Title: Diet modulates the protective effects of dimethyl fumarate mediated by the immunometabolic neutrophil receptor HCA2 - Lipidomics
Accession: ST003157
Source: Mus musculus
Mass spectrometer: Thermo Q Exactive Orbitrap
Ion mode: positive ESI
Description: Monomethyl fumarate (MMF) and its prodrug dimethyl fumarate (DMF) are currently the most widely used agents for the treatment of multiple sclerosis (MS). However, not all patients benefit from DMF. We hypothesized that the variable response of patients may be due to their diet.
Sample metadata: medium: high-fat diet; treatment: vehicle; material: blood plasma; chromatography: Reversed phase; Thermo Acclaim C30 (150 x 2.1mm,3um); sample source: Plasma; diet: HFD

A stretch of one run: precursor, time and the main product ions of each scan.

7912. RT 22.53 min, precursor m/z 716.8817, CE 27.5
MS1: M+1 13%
91.950 999
240.967 486
310.973 265
371.177 254
510.335 252

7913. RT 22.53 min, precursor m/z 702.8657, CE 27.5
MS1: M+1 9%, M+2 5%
91.950 999
157.934 258
226.953 611
277.020 261

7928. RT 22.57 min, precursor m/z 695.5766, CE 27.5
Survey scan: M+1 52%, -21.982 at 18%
91.950 837
97.109 225
100.091 172
113.879 180
139.880 197
147.117 180
219.754 194
256.840 182
275.095 190
327.230 988
340.395 213
695.570 999

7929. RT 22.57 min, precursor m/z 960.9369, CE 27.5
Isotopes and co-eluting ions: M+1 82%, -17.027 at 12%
69.070 300
71.086 658
83.086 344
85.102 661
91.951 999
97.102 360
111.110 303
111.117 410
156.886 316
163.045 283
168.137 299
190.071 276
645.953 294
774.062 391

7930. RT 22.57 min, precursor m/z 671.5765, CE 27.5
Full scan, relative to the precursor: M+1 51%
63.990 297
78.007 292
91.949 764
97.102 348
141.959 299
239.734 284
261.222 292
270.010 372
281.249 328
303.229 999
372.064 348
441.417 289
513.932 351
671.568 643

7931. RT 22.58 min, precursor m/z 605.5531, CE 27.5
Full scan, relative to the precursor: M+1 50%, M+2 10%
56.060 361
57.059 403
57.070 580
69.071 471
71.086 463
85.101 523
91.950 905
91.955 619
93.037 999
95.086 610
366.407 470
528.315 556

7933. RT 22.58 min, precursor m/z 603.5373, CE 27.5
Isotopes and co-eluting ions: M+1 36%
57.071 566
71.086 406
81.071 394
84.996 392
91.950 999
91.955 444
109.101 591
146.011 385
308.322 395
393.694 544

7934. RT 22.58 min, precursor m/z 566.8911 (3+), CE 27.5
123.552 284
126.371 349
132.488 366
163.287 403
169.683 338
187.541 382
226.952 999
246.502 494
359.143 551
484.510 582
501.675 537
571.671 550
604.294 625
728.739 717
1111.345 636
1169.987 817

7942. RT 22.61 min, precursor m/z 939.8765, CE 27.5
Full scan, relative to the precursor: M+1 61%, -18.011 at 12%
91.950 385
173.910 66
325.711 78
939.875 999

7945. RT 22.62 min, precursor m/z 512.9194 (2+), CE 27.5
74.656 391
91.952 999
102.380 401
130.470 512
153.941 469
168.087 448
182.684 524
304.463 504
434.007 462
525.072 442
533.033 500
632.151 550

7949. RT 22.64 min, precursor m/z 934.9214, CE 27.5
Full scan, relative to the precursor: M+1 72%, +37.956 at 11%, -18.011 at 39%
71.086 922
74.036 348
85.101 697
91.950 999
111.117 322
226.951 461
240.968 451
872.027 370
909.916 346

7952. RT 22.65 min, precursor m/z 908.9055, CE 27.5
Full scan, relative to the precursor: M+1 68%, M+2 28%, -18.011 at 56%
71.086 640
79.105 275
83.086 306
85.101 632
91.951 999
99.884 261
127.148 323
351.904 348
627.919 333

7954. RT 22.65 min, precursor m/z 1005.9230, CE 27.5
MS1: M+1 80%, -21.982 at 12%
83.086 75
91.949 240
91.955 231
95.959 90
97.102 75
226.952 103
240.969 103
425.444 90
562.875 96
1005.925 999

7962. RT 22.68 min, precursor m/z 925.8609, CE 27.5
91.952 944
146.179 239
159.020 254
166.980 256
318.990 282
680.008 346
797.307 314
925.851 999

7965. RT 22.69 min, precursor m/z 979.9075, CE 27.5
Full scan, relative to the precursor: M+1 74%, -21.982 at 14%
69.070 25
71.086 37
81.070 17
85.102 33
91.954 35
95.086 24
97.102 39
108.879 49
111.117 25
125.849 17
274.068 19
607.587 24
658.630 26
729.990 20
960.587 21
979.907 999

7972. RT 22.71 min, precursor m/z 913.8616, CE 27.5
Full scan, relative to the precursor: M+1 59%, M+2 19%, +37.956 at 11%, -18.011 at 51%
91.947 218
91.952 999
166.077 181
190.864 217
198.171 203

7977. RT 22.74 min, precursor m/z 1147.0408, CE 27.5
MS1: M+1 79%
81.071 677
83.086 334
91.948 677
91.954 999
95.086 369
97.102 371
119.086 576
167.861 311
203.181 488
275.976 290
375.966 358
408.959 329
489.504 428
534.073 317
597.406 371
825.760 872

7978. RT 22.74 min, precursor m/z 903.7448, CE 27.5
69.070 257
81.070 299
91.954 892
95.086 465
299.743 254
525.887 279
603.536 470
604.534 745
903.736 999

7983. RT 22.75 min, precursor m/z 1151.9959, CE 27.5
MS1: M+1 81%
91.952 999
281.004 621
450.935 509
470.304 486
1044.905 559
1128.430 700

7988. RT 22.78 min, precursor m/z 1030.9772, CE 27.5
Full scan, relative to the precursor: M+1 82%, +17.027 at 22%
91.952 999
111.949 160
134.062 149
152.877 154
235.746 167
239.260 164
245.780 176
390.763 165
452.851 174
534.488 201
555.805 179
660.455 206
874.375 215

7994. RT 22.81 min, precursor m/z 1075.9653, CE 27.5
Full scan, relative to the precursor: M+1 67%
91.951 519
343.375 183
447.109 165
697.249 166
1075.960 999

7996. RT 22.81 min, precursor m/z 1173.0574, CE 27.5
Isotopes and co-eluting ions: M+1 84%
91.949 999
95.086 615
239.977 531
439.347 582
825.774 881
879.359 615

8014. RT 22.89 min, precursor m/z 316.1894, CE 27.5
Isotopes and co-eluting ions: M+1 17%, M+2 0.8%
60.013 24
71.963 22
91.949 65
91.954 46
256.263 53
260.127 37
289.160 27
316.189 999

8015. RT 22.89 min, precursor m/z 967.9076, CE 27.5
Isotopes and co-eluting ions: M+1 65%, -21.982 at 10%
73.793 140
75.538 136
91.953 551
115.253 173
121.589 162
124.298 135
126.517 172
182.142 136
190.286 159
967.900 999

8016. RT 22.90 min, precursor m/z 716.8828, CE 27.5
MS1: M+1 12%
82.897 292
91.950 999
108.977 285
177.199 285
184.216 332
226.953 503
300.084 291
390.067 301

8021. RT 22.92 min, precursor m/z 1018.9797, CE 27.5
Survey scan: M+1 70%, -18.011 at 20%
91.954 999
95.086 439
101.907 325
108.915 297
589.410 373
661.613 605
719.684 509
841.304 378

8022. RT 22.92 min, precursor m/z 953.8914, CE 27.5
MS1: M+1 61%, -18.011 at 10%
74.958 186
85.966 179
91.950 551
91.955 190
98.087 222
144.033 212
325.042 213
456.179 216
530.721 203
585.482 305
953.892 999

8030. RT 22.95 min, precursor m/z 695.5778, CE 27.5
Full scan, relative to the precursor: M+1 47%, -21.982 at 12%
82.953 185
91.948 421
91.954 836
112.116 167
120.878 199
127.033 187
141.182 170
277.716 192
327.228 999
341.736 227
448.019 231
489.793 202
695.572 633

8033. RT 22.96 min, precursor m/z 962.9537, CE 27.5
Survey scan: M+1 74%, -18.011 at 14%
71.086 706
91.951 999
115.131 474
187.843 470
625.608 548
928.579 545

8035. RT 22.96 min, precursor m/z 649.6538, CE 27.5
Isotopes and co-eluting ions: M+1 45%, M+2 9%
56.994 293
57.034 434
57.070 730
71.086 999
85.102 978
91.954 900
98.945 323
182.816 305
202.864 361
454.654 392
505.491 471
529.252 378

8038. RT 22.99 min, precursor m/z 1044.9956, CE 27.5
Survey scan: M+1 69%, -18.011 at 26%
91.949 541
91.953 999
226.953 738
246.193 598
807.587 649
940.550 579

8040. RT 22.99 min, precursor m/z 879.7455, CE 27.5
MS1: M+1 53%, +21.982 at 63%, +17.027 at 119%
63.027 235
80.027 192
91.948 410
91.953 584
597.489 277
879.736 999

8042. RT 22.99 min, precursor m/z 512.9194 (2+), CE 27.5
86.524 547
91.951 999
94.276 427
103.511 499
184.527 450
240.645 490
257.201 517
287.875 585
527.760 620
832.452 746

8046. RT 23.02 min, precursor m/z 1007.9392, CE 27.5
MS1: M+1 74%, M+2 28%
78.876 91
91.949 359
255.733 108
308.976 99
805.112 110
845.000 113
1007.941 999

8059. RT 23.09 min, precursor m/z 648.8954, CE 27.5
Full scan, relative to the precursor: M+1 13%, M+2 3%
50.664 311
51.383 296
87.200 289
91.950 999
146.773 317
167.453 340
218.657 352
223.502 335
225.754 340
237.583 337
625.623 362

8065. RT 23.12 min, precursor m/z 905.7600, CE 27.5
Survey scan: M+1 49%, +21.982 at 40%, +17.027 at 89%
91.952 467
320.661 192
488.697 182
719.708 207
723.463 199
905.754 999

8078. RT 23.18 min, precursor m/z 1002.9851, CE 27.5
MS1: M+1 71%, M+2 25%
71.086 999
83.978 450
85.102 874
89.898 471
91.949 653
134.124 463
163.936 502
178.132 461
203.189 430
240.969 924
369.112 469
373.179 443
401.091 449
598.961 538
705.719 645
955.147 631

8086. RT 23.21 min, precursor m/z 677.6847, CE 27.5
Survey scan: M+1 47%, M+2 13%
57.034 397
57.071 976
71.086 868
85.102 735
91.949 999
91.955 620
102.098 314
212.763 294
224.779 295
296.148 280
339.107 287
352.983 286
451.722 297
476.724 278
639.064 296

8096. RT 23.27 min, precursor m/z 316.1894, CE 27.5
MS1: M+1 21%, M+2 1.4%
84.003 30
108.140 27
256.265 32
260.127 46
316.189 999

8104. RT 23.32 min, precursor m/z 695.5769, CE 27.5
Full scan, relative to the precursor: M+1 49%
91.951 939
95.076 223
130.122 260
250.243 252
327.230 999
392.293 265
516.481 259
695.573 757

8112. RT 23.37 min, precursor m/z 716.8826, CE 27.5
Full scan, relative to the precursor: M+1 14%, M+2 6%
91.951 999
101.924 149
129.073 168
226.952 389
240.968 295
372.204 179
702.148 179

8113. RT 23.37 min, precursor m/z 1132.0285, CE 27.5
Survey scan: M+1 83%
91.954 844
171.043 234
226.951 212
242.070 193
283.299 219
495.920 244
515.127 221
1132.022 999

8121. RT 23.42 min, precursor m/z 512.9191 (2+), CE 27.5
72.994 570
73.243 593
86.697 495
91.950 999
91.955 847
99.124 603
116.075 576
133.499 585
140.766 697
240.968 698

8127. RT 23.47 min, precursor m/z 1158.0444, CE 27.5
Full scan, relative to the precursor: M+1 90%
91.953 625
391.358 187
477.059 217
518.997 199
715.360 234
775.120 185
935.692 205
1132.564 228
1158.038 999

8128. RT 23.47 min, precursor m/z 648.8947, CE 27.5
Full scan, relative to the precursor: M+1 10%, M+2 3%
51.071 324
59.066 370
91.948 966
91.954 999
105.022 440
106.063 474
138.839 608
299.691 477

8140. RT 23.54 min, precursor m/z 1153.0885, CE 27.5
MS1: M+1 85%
91.950 999
91.955 352
95.086 339
111.956 331
165.106 327
210.994 390
287.984 368
334.023 360
545.498 385
621.748 428
653.537 440

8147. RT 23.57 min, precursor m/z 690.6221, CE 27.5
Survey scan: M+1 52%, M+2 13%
58.930 311
78.918 352
91.952 999
100.976 356
149.836 400
181.103 446
231.766 397
314.809 450
342.147 420
361.378 404
371.382 409
417.917 506
447.119 574
680.240 442

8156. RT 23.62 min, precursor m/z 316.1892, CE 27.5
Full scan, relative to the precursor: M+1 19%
91.951 39
232.021 24
256.267 34
260.126 32
260.731 26
316.190 999

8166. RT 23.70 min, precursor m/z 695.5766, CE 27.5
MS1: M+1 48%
77.934 195
91.952 372
248.269 205
327.229 999
414.372 172
434.398 210
695.573 563

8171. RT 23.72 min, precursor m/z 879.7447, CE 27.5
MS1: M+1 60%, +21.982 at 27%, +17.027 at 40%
91.952 999
106.904 238
521.076 227
545.987 270
879.738 756

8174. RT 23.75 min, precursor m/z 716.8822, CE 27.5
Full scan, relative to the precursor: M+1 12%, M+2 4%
86.002 305
91.950 999
226.952 763
240.968 347
392.957 308
